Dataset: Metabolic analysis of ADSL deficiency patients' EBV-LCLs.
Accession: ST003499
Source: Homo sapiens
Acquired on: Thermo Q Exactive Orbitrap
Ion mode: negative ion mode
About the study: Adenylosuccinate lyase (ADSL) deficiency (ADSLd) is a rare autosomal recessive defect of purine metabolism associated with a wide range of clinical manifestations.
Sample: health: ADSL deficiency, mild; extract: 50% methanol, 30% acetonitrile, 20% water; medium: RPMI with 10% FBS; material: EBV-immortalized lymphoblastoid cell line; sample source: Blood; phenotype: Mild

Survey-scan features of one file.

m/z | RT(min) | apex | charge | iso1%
219.164 | 11.73 | 1.0e5 | - | -
94.978 | 11.73 | 8.4e4 | - | -
644.024 | 11.73 | 6.8e4 | - | -
232.010 | 11.73 | 6.6e4 | - | -
183.066 | 11.73 | 5.0e4 | - | -
273.038 | 11.76 | 1.0e5 | - | -
311.114 | 11.76 | 5.3e4 | - | -
321.507 | 11.76 | 5.0e4 | - | -
219.208 | 11.78 | 5.5e4 | - | -
131.013 | 11.78 | 4.7e4 | - | -
253.218 | 11.78 | 4.7e4 | - | -
613.141 | 11.82 | 3.4e5 | 1 | 27
125.900 | 11.82 | 2.0e5 | - | -
126.905 | 11.82 | 1.5e5 | - | -
94.993 | 11.82 | 1.1e5 | - | -
202.072 | 11.84 | 1.2e5 | - | -
94.984 | 11.84 | 6.7e4 | - | -
233.078 | 11.84 | 4.9e4 | - | -
134.047 | 11.86 | 4.5e5 | - | -
78.919 | 11.86 | 3.0e5 | - | -
235.954 | 11.86 | 2.7e5 | - | -
122.968 | 11.86 | 1.6e5 | - | -
206.950 | 11.86 | 1.3e5 | - | -
83.036 | 11.86 | 8.4e4 | - | -
174.962 | 11.86 | 8.0e4 | - | -
132.868 | 11.86 | 6.6e4 | - | -
180.958 | 11.86 | 5.0e4 | - | -
140.966 | 11.86 | 4.7e4 | - | -
290.988 | 11.86 | 4.7e4 | - | -
294.904 | 11.88 | 2.2e5 | - | -
328.880 | 11.88 | 1.2e5 | - | -
233.924 | 11.88 | 1.0e5 | - | -
176.817 | 11.88 | 9.7e4 | - | -
268.925 | 11.88 | 8.8e4 | - | -
310.902 | 11.88 | 8.8e4 | - | -
234.922 | 11.88 | 7.8e4 | - | -
224.763 | 11.88 | 6.3e4 | - | -
167.035 | 11.88 | 5.4e4 | - | -
99.926 | 11.88 | 4.7e4 | - | -
347.040 | 11.90 | 6.7e5 | 1 | 10
232.925 | 11.90 | 6.7e5 | - | -
114.056 | 11.90 | 6.5e5 | - | -
76.970 | 11.90 | 3.8e5 | - | -
184.968 | 11.90 | 3.4e5 | - | -
156.943 | 11.90 | 2.9e5 | - | -
140.919 | 11.90 | 1.8e5 | - | -
178.815 | 11.90 | 1.6e5 | - | -
140.978 | 11.90 | 1.0e5 | - | -
283.079 | 11.90 | 5.6e4 | - | -
369.022 | 11.90 | 5.5e4 | - | -
244.906 | 11.90 | 5.1e4 | - | -
204.913 | 11.90 | 5.0e4 | - | -
162.960 | 11.92 | 5.6e5 | - | -
228.932 | 11.92 | 5.3e5 | - | -
78.919 | 11.92 | 3.0e5 | - | -
188.939 | 11.92 | 2.0e5 | - | -
334.897 | 11.92 | 1.9e5 | - | -
222.915 | 11.92 | 1.8e5 | - | -
400.869 | 11.92 | 1.3e5 | - | -
262.908 | 11.92 | 1.2e5 | - | -
192.911 | 11.92 | 1.0e5 | - | -
222.765 | 11.92 | 9.5e4 | - | -
180.813 | 11.92 | 7.9e4 | - | -
219.184 | 11.92 | 6.7e4 | - | -
146.966 | 11.95 | 2.2e5 | - | -
252.884 | 11.95 | 1.7e5 | - | -
313.931 | 11.95 | 1.5e5 | - | -
124.040 | 11.95 | 1.4e5 | - | -
143.916 | 11.95 | 1.1e5 | - | -
196.903 | 11.95 | 9.7e4 | - | -
312.915 | 11.95 | 8.4e4 | - | -
394.851 | 11.95 | 6.0e4 | - | -
157.014 | 11.95 | 5.8e4 | - | -
266.741 | 11.95 | 5.1e4 | - | -
355.042 | 11.95 | 5.0e4 | - | -
219.144 | 11.95 | 4.7e4 | - | -
80.917 | 11.97 | 3.2e5 | - | -
195.906 | 11.97 | 3.2e5 | - | -
272.884 | 11.97 | 3.0e5 | - | -
254.882 | 11.97 | 1.7e5 | - | -
219.187 | 11.97 | 1.0e5 | - | -
118.918 | 11.97 | 8.3e4 | - | -
273.883 | 11.97 | 6.9e4 | - | -
145.087 | 11.97 | 4.9e4 | - | -
140.012 | 11.99 | 5.4e5 | - | -
78.959 | 11.99 | 2.2e5 | - | -
142.917 | 11.99 | 1.7e5 | - | -
140.035 | 11.99 | 1.3e5 | - | -
134.961 | 11.99 | 1.2e5 | - | -
74.994 | 11.99 | 8.8e4 | - | -
94.984 | 11.99 | 8.5e4 | - | -
454.572 | 11.99 | 5.9e4 | - | -
330.881 | 11.99 | 5.9e4 | - | -
245.067 | 11.99 | 5.4e4 | - | -
370.873 | 11.99 | 5.1e4 | - | -
224.916 | 12.01 | 2.1e5 | - | -
264.909 | 12.01 | 1.5e5 | - | -
181.014 | 12.01 | 6.4e4 | - | -
180.067 | 12.01 | 6.1e4 | - | -
268.740 | 12.01 | 5.3e4 | - | -
118.952 | 12.03 | 3.8e5 | - | -
260.892 | 12.03 | 1.7e5 | - | -
172.025 | 12.03 | 1.6e5 | - | -
358.870 | 12.03 | 1.1e5 | - | -
163.025 | 12.03 | 7.1e4 | - | -
231.051 | 12.03 | 4.9e4 | - | -
71.014 | 12.05 | 3.5e5 | - | -
229.012 | 12.05 | 1.7e5 | - | -
272.948 | 12.05 | 1.7e5 | - | -
111.009 | 12.05 | 1.3e5 | - | -
456.847 | 12.05 | 8.5e4 | - | -
129.092 | 12.07 | 6.3e5 | - | -
88.040 | 12.07 | 5.1e5 | - | -
125.900 | 12.07 | 2.2e5 | - | -
133.003 | 12.07 | 2.2e5 | - | -
554.824 | 12.07 | 1.3e5 | - | -
114.999 | 12.07 | 1.1e5 | - | -
308.969 | 12.07 | 1.1e5 | - | -
112.052 | 12.07 | 6.6e4 | - | -
132.996 | 12.09 | 2.2e5 | - | -
196.867 | 12.09 | 1.0e5 | - | -
308.992 | 12.09 | 9.3e4 | - | -
164.957 | 12.09 | 8.3e4 | - | -
71.014 | 12.11 | 5.0e5 | - | -
96.966 | 12.11 | 4.7e5 | - | -
322.045 | 12.11 | 3.7e5 | - | -
621.977 | 12.11 | 1.5e5 | - | -
72.993 | 12.11 | 1.3e5 | - | -
221.947 | 12.11 | 9.4e4 | - | -
643.958 | 12.11 | 9.2e4 | - | -
172.958 | 12.14 | 5.4e5 | - | -
96.979 | 12.14 | 5.0e5 | - | -
198.893 | 12.14 | 4.8e5 | - | -
524.000 | 12.14 | 4.7e5 | 1 | 21
448.005 | 12.14 | 3.0e5 | - | -
275.022 | 12.14 | 2.2e5 | - | -
606.076 | 12.14 | 1.9e5 | - | -
145.062 | 12.14 | 1.8e5 | - | -
545.982 | 12.14 | 1.4e5 | - | -
154.996 | 12.14 | 1.2e5 | - | -
252.973 | 12.14 | 1.1e5 | - | -
294.871 | 12.14 | 1.1e5 | - | -
192.920 | 12.14 | 1.1e5 | - | -
190.016 | 12.14 | 4.9e4 | - | -
152.927 | 12.16 | 5.7e5 | - | -
112.986 | 12.16 | 3.3e5 | - | -
116.035 | 12.16 | 1.4e5 | - | -
133.007 | 12.18 | 4.7e5 | - | -
133.023 | 12.18 | 3.7e5 | - | -
308.058 | 12.18 | 3.3e5 | - | -
125.900 | 12.18 | 1.6e5 | - | -
133.004 | 12.18 | 1.3e5 | - | -
119.035 | 12.18 | 1.0e5 | - | -
114.056 | 12.20 | 6.9e5 | - | -
115.040 | 12.20 | 5.3e5 | - | -
259.023 | 12.20 | 5.0e5 | - | -
80.965 | 12.20 | 3.4e5 | - | -
75.009 | 12.20 | 2.5e5 | - | -
232.894 | 12.20 | 2.1e5 | - | -
93.033 | 12.20 | 9.1e4 | - | -
133.041 | 12.20 | 8.7e4 | - | -
87.009 | 12.22 | 3.8e5 | - | -
176.944 | 12.22 | 2.3e5 | - | -
194.955 | 12.22 | 2.3e5 | - | -
357.000 | 12.22 | 1.5e5 | - | -
96.943 | 12.22 | 1.4e5 | - | -
96.995 | 12.22 | 1.3e5 | - | -
631.802 | 12.22 | 8.2e4 | - | -
414.846 | 12.24 | 5.6e5 | - | -
510.860 | 12.26 | 5.1e5 | - | -
488.878 | 12.26 | 4.6e5 | - | -
610.801 | 12.26 | 4.2e5 | - | -
294.928 | 12.26 | 2.8e5 | - | -
534.806 | 12.26 | 2.0e5 | - | -
586.855 | 12.26 | 1.7e5 | - | -
330.871 | 12.26 | 1.3e5 | - | -
454.839 | 12.26 | 1.1e5 | - | -
88.004 | 12.26 | 1.0e5 | - | -
474.813 | 12.26 | 7.7e4 | - | -
231.995 | 12.26 | 7.3e4 | - | -
180.952 | 12.28 | 4.9e5 | - | -
608.837 | 12.28 | 3.6e5 | - | -
630.819 | 12.28 | 2.6e5 | - | -
175.946 | 12.28 | 2.6e5 | - | -
234.914 | 12.28 | 1.5e5 | - | -
156.936 | 12.28 | 1.1e5 | - | -
199.134 | 12.28 | 9.3e4 | - | -
256.918 | 12.28 | 8.9e4 | - | -
392.905 | 12.28 | 8.0e4 | - | -
168.050 | 12.28 | 7.6e4 | - | -
428.847 | 12.28 | 7.1e4 | - | -
198.918 | 12.31 | 5.2e5 | - | -
314.881 | 12.31 | 5.1e5 | 1 | 6
236.903 | 12.31 | 4.8e5 | - | -
445.054 | 12.31 | 3.0e5 | - | -
96.982 | 12.31 | 1.9e5 | - | -
706.814 | 12.31 | 1.6e5 | - | -
241.217 | 12.31 | 7.7e4 | - | -
404.054 | 12.31 | 7.2e4 | - | -
102.020 | 12.31 | 7.2e4 | - | -
